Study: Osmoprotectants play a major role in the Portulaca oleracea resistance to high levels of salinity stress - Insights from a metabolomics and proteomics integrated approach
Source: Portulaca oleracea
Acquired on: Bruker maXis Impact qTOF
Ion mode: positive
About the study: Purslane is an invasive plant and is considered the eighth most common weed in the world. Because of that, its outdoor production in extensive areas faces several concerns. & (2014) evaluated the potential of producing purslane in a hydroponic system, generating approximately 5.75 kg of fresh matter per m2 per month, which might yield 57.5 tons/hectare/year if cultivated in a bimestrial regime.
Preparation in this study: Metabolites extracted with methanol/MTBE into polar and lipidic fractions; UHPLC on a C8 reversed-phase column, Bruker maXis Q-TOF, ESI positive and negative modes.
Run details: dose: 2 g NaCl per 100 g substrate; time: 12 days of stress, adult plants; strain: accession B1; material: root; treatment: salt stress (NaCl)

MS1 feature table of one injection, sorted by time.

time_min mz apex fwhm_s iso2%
17.82 822.752 8.5e2 5 -
17.82 915.829 8.4e2 2 -
17.83 513.843 9.6e2 7 -
17.83 356.909 9.0e2 5 -
17.83 983.703 8.6e2 6 -
17.83 751.536 8.2e2 11 -
17.84 831.721 1.4e3 13 -
17.84 926.165 9.8e2 18 -
17.84 721.744 9.4e2 9 -
17.84 453.785 8.7e2 3 -
17.84 522.598 8.7e2 9 -
17.84 777.897 8.2e2 5 -
17.84 368.426 7.6e2 4 -
17.85 433.332 1.0e3 12 -
17.85 489.808 9.1e2 7 -
17.86 855.621 8.6e2 7 -
17.87 608.634 8.5e2 3 -
17.87 822.757 8.5e2 7 -
17.87 438.380 8.2e2 21 -
17.87 739.205 7.5e2 5 -
17.88 297.242 9.6e2 4 -
17.88 797.580 9.2e2 9 -
17.89 838.787 1.5e3 33 -
17.89 300.895 1.4e3 71 -
17.89 894.650 8.5e2 5 -
17.89 926.667 8.4e2 4 -
17.90 299.257 8.9e2 6 -
17.90 874.969 8.4e2 3 -
17.90 550.630 7.9e2 5 -
17.90 855.953 7.9e2 6 -
17.90 722.517 7.5e2 14 -
17.91 458.262 7.8e2 5 -
17.91 752.040 7.5e2 3 -
17.91 879.814 8.2e2 15 -
17.91 839.790 8.1e2 12 -
17.91 470.332 7.7e2 8 -
17.92 522.599 1.0e3 20 -
17.92 984.206 9.0e2 29 -
17.92 377.326 7.5e2 6 -
17.93 664.466 1.1e3 34 -
17.94 810.082 1.1e3 20 -
17.94 883.765 9.3e2 3 -
17.94 864.797 8.3e2 7 -
17.94 900.741 7.4e2 7 -
17.95 700.844 1.0e3 6 -
17.95 839.102 9.0e2 14 -
17.96 388.256 7.4e2 3 -
17.97 701.179 8.8e2 4 -
17.97 983.703 7.4e2 5 -
17.98 424.896 9.8e2 33 -
17.99 751.536 9.2e2 5 -
17.99 778.233 8.6e2 14 -
18.00 345.133 1.6e3 42 -
18.00 836.275 1.4e3 10 -
18.00 675.606 9.3e2 18 -
18.00 810.757 8.4e2 5 -
18.00 739.207 8.4e2 7 -
18.00 693.494 8.2e2 4 -
18.01 398.387 1.1e3 32 -
18.01 839.790 8.4e2 16 -
18.01 356.909 1.2e3 27 -
18.01 758.886 9.3e2 23 -
18.01 960.898 8.8e2 18 -
18.02 907.774 1.5e3 17 -
18.02 954.684 8.8e2 13 -
18.02 1013.729 8.6e2 4 -
18.03 904.825 1.1e3 23 -
18.03 848.774 7.4e2 3 -
18.05 797.914 8.9e2 7 -
18.05 468.389 8.0e2 2 -
18.05 816.926 7.9e2 6 -
18.05 984.708 8.7e2 4 -
18.06 482.406 9.9e2 23 -
18.06 874.969 9.6e2 5 -
18.06 865.807 8.4e2 4 -
18.06 1042.250 8.1e2 4 -
18.07 923.012 1.4e3 11 -
18.07 859.715 8.8e2 15 -
18.08 433.332 9.8e2 10 -
18.08 778.231 9.1e2 6 -
18.08 700.843 8.7e2 4 -
18.08 925.751 8.6e2 18 -
18.08 925.661 7.3e2 6 -
18.09 855.622 9.2e2 16 -
18.09 692.583 7.6e2 6 -
18.10 759.221 1.2e3 27 -
18.10 344.228 1.1e3 15 -
18.10 897.143 1.1e3 26 -
18.10 406.331 1.0e3 9 -
18.10 797.580 9.0e2 7 -
18.10 959.969 7.5e2 5 -
18.11 430.914 1.1e3 23 -
18.11 361.028 9.2e2 31 -
18.13 700.509 7.8e2 4 -
18.13 955.183 7.8e2 4 -
18.14 864.802 1.0e3 11 -
18.14 848.772 9.4e2 2 -
18.14 377.327 9.4e2 5 -
18.15 816.926 8.8e2 6 -
18.15 623.033 8.8e2 6 -
18.15 446.887 7.7e2 7 -
18.17 378.901 1.1e3 22 -
18.18 316.869 9.8e2 12 -
18.19 473.829 7.5e2 8 -
18.20 326.887 8.6e2 12 -
18.20 433.333 8.5e2 4 -
18.20 388.254 8.0e2 7 -
18.21 700.842 7.8e2 6 -
18.22 441.299 1.0e3 25 -
18.22 720.190 9.5e2 4 -
18.23 297.242 7.6e2 4 -
18.24 681.492 8.0e2 3 -
18.25 486.307 8.5e2 9 -
18.25 367.114 8.1e2 4 -
18.25 461.364 1.2e3 65 -
18.25 928.834 1.1e3 14 -
18.25 509.851 8.0e2 8 -
18.28 949.762 8.0e2 14 -
18.29 306.895 1.2e3 24 -
18.29 436.279 9.1e2 4 -
18.29 436.869 8.0e2 5 -
18.30 959.963 7.6e2 11 -
18.33 430.245 1.2e3 22 -
18.35 489.807 9.8e2 8 -
18.35 453.784 9.2e2 14 -
18.35 368.882 9.1e2 21 -
18.35 513.842 7.6e2 7 -
18.36 430.911 7.2e2 3 -
18.40 297.243 7.9e2 4 -
18.40 300.845 8.6e2 6 -
18.41 322.827 1.6e3 5 -
18.42 344.229 1.3e3 10 -
18.42 306.893 1.2e3 6 -
18.43 441.297 7.2e2 3 -
18.45 374.842 7.2e2 5 -
18.47 531.854 9.4e2 9 -
18.50 442.828 7.8e2 17 -
18.51 404.822 1.3e3 16 -
18.51 356.911 8.8e2 3 -
18.55 372.320 8.3e2 6 -
18.58 426.804 1.0e3 15 -
18.58 424.896 8.1e2 6 -
18.60 419.318 9.0e2 10 -
18.60 382.839 8.3e2 11 -
18.61 523.865 8.6e2 4 -
18.62 300.845 9.8e2 10 -
18.65 294.879 1.2e3 32 -
18.66 509.848 1.1e3 13 -
18.66 489.807 8.9e2 15 -
18.66 453.784 8.7e2 9 -
18.67 368.882 8.4e2 18 -
18.70 371.228 7.8e2 9 -
18.70 322.828 1.1e3 5 -
18.74 344.228 1.3e3 24 -
18.75 523.865 1.1e3 63 -
18.75 315.155 7.8e2 4 -
18.78 322.827 8.8e2 4 -
18.78 306.894 7.6e2 6 -
18.80 923.013 8.4e2 10 -
18.80 495.833 8.8e2 7 -
18.82 300.843 8.7e2 4 -
18.84 327.080 8.2e2 4 -
18.84 492.837 8.0e2 7 -
18.85 316.869 1.1e3 3 -
18.85 959.964 7.5e2 7 -
18.88 453.783 8.4e2 6 -
18.89 345.140 8.8e2 8 -
18.90 378.841 7.6e2 8 -
18.92 393.297 8.4e2 7 -
18.92 371.229 7.4e2 6 -
18.99 498.838 8.7e2 4 -
19.01 492.837 8.3e2 10 -
19.01 327.078 7.3e2 5 -
19.02 495.833 8.9e2 6 -
19.03 306.142 1.0e3 20 -
19.03 316.869 9.8e2 10 -
19.03 345.136 8.8e2 5 -
19.04 473.829 1.2e3 84 -
19.05 315.156 8.8e2 6 -
19.08 299.874 9.2e2 16 -
19.09 1521.976 8.4e2 5 -
19.10 372.321 7.9e2 6 -
19.10 294.878 1.2e3 10 -
19.12 293.173 1.0e3 8 -
19.13 438.380 8.0e2 8 -
19.17 509.849 8.1e2 27 -
19.19 498.839 7.3e2 6 -
19.20 362.866 1.3e3 54 -
19.20 482.405 8.9e2 8 -
19.20 492.839 7.7e2 10 -
19.21 430.854 8.6e2 4 -
19.22 424.363 9.2e2 8 -
19.25 353.266 1.0e3 40 -
19.25 299.874 9.3e2 10 -
19.26 495.833 1.0e3 10 -
19.26 297.242 9.2e2 4 -
19.28 345.134 1.1e3 5 -
19.28 371.230 9.8e2 4 -
19.28 316.870 7.8e2 7 -
19.29 306.142 8.6e2 5 -
19.30 548.400 8.4e2 3 -
19.32 468.390 9.4e2 12 -
19.33 471.796 1.1e3 12 -
19.33 289.180 1.1e3 26 -
19.36 526.432 8.2e2 7 -
19.37 489.808 7.8e2 6 -
19.39 482.406 9.4e2 22 -
19.40 509.850 9.1e2 11 -
19.40 418.878 7.5e2 4 -
19.41 294.879 1.0e3 12 -
19.42 495.834 9.3e2 4 -
19.42 468.391 8.0e2 8 -
19.44 345.137 1.1e3 11 -
19.47 315.157 8.4e2 12 -
19.47 299.873 7.9e2 3 -
19.47 350.893 7.4e2 4 -
19.49 372.321 9.1e2 5 -
19.50 431.242 8.2e2 5 -
19.50 438.379 7.9e2 18 -
19.53 923.012 1.0e3 9 -
19.54 362.866 1.1e3 5 -
19.56 300.930 1.0e3 8 -
19.56 306.855 8.6e2 8 -
19.57 431.242 8.4e2 3 -
19.58 300.898 1.1e3 2 -
19.58 377.327 1.1e3 10 -
19.58 294.879 9.0e2 16 -
19.59 372.885 7.6e2 8 -
19.59 306.142 1.0e3 18 -
19.59 430.854 7.8e2 2 -
19.61 397.272 1.0e3 17 -
19.62 751.539 8.2e2 7 -
19.63 509.848 8.0e2 8 -
19.64 371.101 9.7e2 4 -
19.64 604.836 9.5e2 4 -
19.64 438.382 7.9e2 8 -
19.69 345.137 9.9e2 12 -
19.69 431.243 9.4e2 5 -
19.71 424.364 8.2e2 3 -
19.72 526.433 9.2e2 14 -
19.73 430.912 1.0e3 7 -
19.74 299.874 1.2e3 12 -
19.75 330.177 9.0e2 8 -
19.75 654.331 7.3e2 5 -
19.81 495.833 9.6e2 17 -
19.81 397.273 9.0e2 10 -
19.82 453.785 1.0e3 16 -
19.83 752.038 7.9e2 4 -
19.85 781.060 7.4e2 5 -
19.85 308.193 7.4e2 7 -
19.89 360.322 1.1e3 4 -
19.89 526.433 7.3e2 3 -
19.89 509.849 7.4e2 13 -
19.90 371.229 8.4e2 17 -
19.91 492.841 7.7e2 9 -
19.91 306.142 7.6e2 3 -
19.91 838.601 7.5e2 9 -
19.92 868.124 7.6e2 7 -
19.93 448.351 9.8e2 21 -
19.93 294.879 7.6e2 6 -
19.93 300.932 7.6e2 6 -
19.95 523.865 1.1e3 11 -
19.95 489.807 9.8e2 15 -
19.95 438.379 8.3e2 11 -
19.97 482.405 1.1e3 11 -
19.99 306.143 8.7e2 3 -
20.00 354.284 8.2e2 9 -
20.01 723.018 9.0e2 6 -
20.02 378.901 8.8e2 14 -
20.04 489.807 8.3e2 3 -
20.06 371.228 7.6e2 5 -
20.08 359.317 7.2e2 9 -
